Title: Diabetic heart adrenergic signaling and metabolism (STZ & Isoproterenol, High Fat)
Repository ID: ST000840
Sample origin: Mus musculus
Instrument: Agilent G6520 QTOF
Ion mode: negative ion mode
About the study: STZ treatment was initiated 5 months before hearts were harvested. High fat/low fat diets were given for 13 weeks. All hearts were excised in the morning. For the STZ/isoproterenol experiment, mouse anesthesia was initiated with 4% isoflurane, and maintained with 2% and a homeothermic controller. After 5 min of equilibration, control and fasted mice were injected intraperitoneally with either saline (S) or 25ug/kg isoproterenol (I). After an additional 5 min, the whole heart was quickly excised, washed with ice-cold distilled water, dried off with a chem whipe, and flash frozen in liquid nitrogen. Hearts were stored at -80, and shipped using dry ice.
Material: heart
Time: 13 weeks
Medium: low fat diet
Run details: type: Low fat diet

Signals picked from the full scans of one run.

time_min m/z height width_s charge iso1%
0.27 442.111 1.2e3 14 - -
0.32 285.087 1.2e3 8 - -
0.33 136.882 7.7e2 21 - -
0.38 794.536 1.0e3 13 - -
0.43 465.103 1.0e3 20 - -
0.45 675.461 1.2e3 21 - -
0.50 211.068 1.1e3 8 - -
0.53 677.457 9.4e2 8 - -
0.55 120.029 8.8e2 56 - -
0.56 247.030 1.2e3 13 - -
0.56 637.183 8.4e2 15 1 63
0.61 601.208 7.6e2 33 - -
0.63 817.593 1.1e3 17 - -
0.68 794.533 1.1e3 64 - -
0.68 367.225 7.5e2 6 - -
0.70 465.111 9.3e2 13 - -
0.70 177.031 8.0e2 35 - -
0.71 256.223 9.5e2 12 - -
0.71 872.528 7.4e2 10 - -
0.71 479.152 7.3e2 33 - -
0.75 309.206 1.8e3 54 - -
0.75 680.549 1.0e3 12 - -
0.76 672.527 9.7e2 16 - -
0.78 325.016 8.5e2 23 - -
0.80 700.503 7.5e2 23 - -
0.81 699.500 8.9e2 34 - -
0.83 136.885 7.6e2 11 - -
0.85 837.523 7.8e2 11 - -
0.88 198.942 7.3e2 23 - -
0.91 248.959 1.3e3 64 - -
0.91 208.058 9.0e2 66 - -
0.95 233.032 7.5e2 14 - -
0.98 818.589 8.1e2 18 - -
1.00 849.478 2.0e3 36 - -
1.01 701.468 1.2e3 43 - -
1.03 699.495 1.1e3 20 - -
1.03 679.470 7.4e2 26 - -
1.08 637.179 1.0e3 31 1 34
1.08 325.014 9.8e2 20 - -
1.10 874.495 9.1e2 17 - -
